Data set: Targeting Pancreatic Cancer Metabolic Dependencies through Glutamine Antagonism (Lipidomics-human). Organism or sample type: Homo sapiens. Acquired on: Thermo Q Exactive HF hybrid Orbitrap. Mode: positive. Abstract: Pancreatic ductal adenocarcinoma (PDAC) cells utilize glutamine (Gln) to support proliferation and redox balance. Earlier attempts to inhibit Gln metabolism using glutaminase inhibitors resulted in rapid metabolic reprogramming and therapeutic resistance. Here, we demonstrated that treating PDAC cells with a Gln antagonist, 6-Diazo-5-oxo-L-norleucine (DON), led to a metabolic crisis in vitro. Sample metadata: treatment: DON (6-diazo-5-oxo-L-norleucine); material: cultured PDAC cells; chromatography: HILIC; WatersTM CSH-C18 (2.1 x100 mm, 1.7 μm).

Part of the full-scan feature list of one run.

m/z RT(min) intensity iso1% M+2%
285.242 2.33 1.1e5 - -
631.566 2.33 8.6e4 43 -
854.574 2.33 6.8e4 37 -
540.535 2.33 5.6e4 - -
412.305 2.33 5.4e4 - -
838.558 2.33 5.2e4 47 -
810.680 2.33 5.1e4 - -
628.602 2.33 4.7e4 - -
581.550 2.33 4.0e4 - -
365.207 2.33 2.6e4 - -
199.169 2.33 2.5e4 - -
762.527 2.35 2.2e5 48 21
612.555 2.35 1.8e5 43 -
520.508 2.35 1.6e5 39 -
369.352 2.35 1.6e5 - -
788.543 2.35 1.4e5 50 -
648.629 2.35 1.3e5 48 -
610.540 2.35 1.3e5 46 -
880.590 2.35 1.3e5 41 -
625.518 2.35 1.1e5 46 -
594.582 2.35 9.8e4 - -
121.464 2.35 7.5e4 - -
882.605 2.35 5.8e4 - -
165.114 2.35 4.3e4 - -
214.099 2.35 4.1e4 - -
329.005 2.35 4.0e4 - -
555.534 2.35 3.5e4 - -
586.540 2.35 3.2e4 - -
638.337 2.38 2.1e5 36 -
638.571 2.38 1.5e5 38 -
510.487 2.38 1.2e5 - -
775.604 2.38 1.1e5 - -
549.487 2.38 1.1e5 - -
904.590 2.38 1.0e5 - -
376.313 2.38 9.8e4 35 -
355.227 2.38 9.6e4 - -
734.495 2.38 9.1e4 58 -
536.503 2.38 8.5e4 49 -
630.618 2.38 7.2e4 - -
870.693 2.38 6.7e4 - -
682.363 2.38 6.7e4 - -
582.509 2.38 5.5e4 - -
803.672 2.38 4.8e4 - -
621.310 2.41 2.0e5 32 -
680.479 2.41 1.6e5 52 -
504.323 2.41 1.5e5 41 -
362.298 2.41 1.5e5 59 -
584.524 2.41 1.4e5 - -
540.425 2.41 1.3e5 - -
793.593 2.41 1.2e5 - -
465.441 2.41 1.1e5 - -
601.382 2.41 9.1e4 54 -
350.206 2.41 9.0e4 - -
842.663 2.41 7.4e4 66 -
769.557 2.41 7.0e4 - -
852.558 2.41 6.1e4 - -
828.683 2.41 6.0e4 - -
77.725 2.44 2.1e5 - -
520.368 2.44 1.9e5 35 -
294.861 2.44 1.7e5 41 -
800.615 2.44 1.7e5 - -
790.623 2.44 1.6e5 - -
540.461 2.44 1.5e5 - -
748.526 2.44 1.4e5 51 -
834.598 2.44 1.2e5 - -
706.573 2.44 1.2e5 69 -
836.616 2.44 1.1e5 69 -
544.368 2.44 1.1e5 - -
832.584 2.44 1.1e5 58 -
454.408 2.44 8.9e4 - -
760.200 2.44 8.9e4 - -
490.230 2.44 8.5e4 - -
270.196 2.44 8.2e4 - -
385.331 2.44 7.6e4 - -
121.509 2.44 7.1e4 - -
734.602 2.44 6.7e4 - -
825.656 2.44 6.4e4 - -
738.506 2.44 6.3e4 - -
786.197 2.44 6.1e4 - -
702.542 2.47 1.6e5 43 -
441.788 2.47 1.5e5 - -
385.273 2.47 1.5e5 - -
822.635 2.47 1.3e5 - -
393.297 2.47 1.2e5 - -
760.961 2.47 9.8e4 - -
371.101 2.47 8.8e4 - -
496.378 2.47 7.7e4 - -
720.552 2.51 2.3e5 43 -
766.537 2.51 2.2e5 - -
71.086 2.51 2.1e5 - -
485.868 2.51 1.9e5 - -
690.507 2.51 1.8e5 57 -
71.086 2.51 1.8e5 - -
77.761 2.51 1.8e5 - -
477.296 2.51 1.8e5 - -
121.422 2.51 1.6e5 - -
820.621 2.51 1.6e5 51 -
724.527 2.51 1.5e5 - -
806.569 2.51 1.4e5 55 -
429.372 2.51 1.3e5 - -
780.552 2.51 1.3e5 - -
732.910 2.51 1.0e5 - -
77.729 2.51 9.5e4 - -
382.367 2.51 7.8e4 - -
77.755 2.51 7.8e4 - -
480.337 2.51 7.1e4 - -
260.688 2.51 6.4e4 - -
436.342 2.51 6.4e4 - -
77.760 2.54 2.3e5 - -
121.465 2.54 2.2e5 - -
800.651 2.54 2.1e5 50 -
177.127 2.54 2.1e5 - -
121.510 2.54 2.0e5 - -
384.253 2.54 2.0e5 - -
387.310 2.54 1.7e5 - -
506.254 2.54 1.6e5 - -
399.250 2.54 1.6e5 - -
398.305 2.54 1.4e5 - -
174.085 2.54 1.4e5 - -
766.574 2.54 1.4e5 - -
811.667 2.54 1.4e5 - -
214.159 2.54 1.4e5 - -
468.441 2.54 1.3e5 - -
818.606 2.54 1.3e5 61 -
752.558 2.54 1.2e5 61 -
272.688 2.54 1.2e5 - -
194.143 2.54 1.1e5 - -
486.044 2.54 9.8e4 - -
283.161 2.54 9.7e4 - -
798.635 2.54 9.7e4 - -
568.493 2.54 9.1e4 - -
77.704 2.54 8.8e4 - -
801.619 2.54 7.0e4 - -
140.011 2.54 6.3e4 - -
786.995 2.54 6.1e4 - -
77.714 2.57 2.2e5 - -
771.608 2.57 2.1e5 - -
813.683 2.57 2.1e5 - -
768.553 2.57 1.9e5 - -
369.300 2.57 1.9e5 - -
174.169 2.57 1.9e5 - -
358.310 2.57 1.8e5 - -
340.357 2.57 1.5e5 - -
702.507 2.57 1.5e5 46 -
77.754 2.57 1.4e5 - -
368.153 2.57 1.2e5 - -
692.522 2.57 1.2e5 - -
121.498 2.57 1.1e5 - -
740.521 2.57 1.1e5 - -
386.342 2.57 1.1e5 - -
297.082 2.57 1.1e5 - -
352.357 2.57 9.9e4 - -
307.190 2.57 9.0e4 - -
402.336 2.57 8.3e4 - -
466.175 2.57 8.1e4 - -
674.511 2.57 7.8e4 - -
700.572 2.57 7.2e4 - -
93.475 2.57 6.7e4 - -
664.527 2.57 6.3e4 - -
121.472 2.57 5.1e4 - -
77.748 2.60 2.3e5 - -
121.508 2.60 2.0e5 - -
77.759 2.60 2.0e5 - -
121.420 2.60 1.9e5 - -
296.295 2.60 1.9e5 - -
279.159 2.60 1.5e5 - -
750.542 2.60 1.5e5 - -
802.667 2.60 1.4e5 - -
346.274 2.60 1.3e5 - -
730.574 2.60 1.3e5 - -
688.490 2.60 1.3e5 - -
271.282 2.60 1.3e5 - -
399.358 2.60 1.2e5 - -
77.747 2.60 1.2e5 - -
824.652 2.60 1.2e5 - -
77.703 2.60 1.1e5 - -
704.557 2.60 1.1e5 - -
144.081 2.60 1.1e5 - -
199.966 2.60 1.0e5 - -
451.389 2.60 1.0e5 - -
77.737 2.60 8.1e4 - -
823.638 2.60 6.8e4 - -
77.693 2.60 5.7e4 - -
237.112 2.63 2.3e5 - -
757.556 2.63 2.2e5 - -
299.258 2.63 2.1e5 - -
98.985 2.63 2.1e5 - -
717.525 2.63 2.0e5 - -
132.081 2.63 1.9e5 - -
317.305 2.63 1.4e5 - -
339.232 2.63 1.2e5 - -
368.380 2.63 1.1e5 - -
324.290 2.63 1.0e5 - -
442.295 2.63 1.0e5 - -
676.491 2.63 1.0e5 - -
300.383 2.63 1.0e5 - -
322.274 2.63 9.2e4 - -
271.227 2.63 8.6e4 - -
424.362 2.63 8.5e4 - -
767.540 2.63 8.3e4 - -
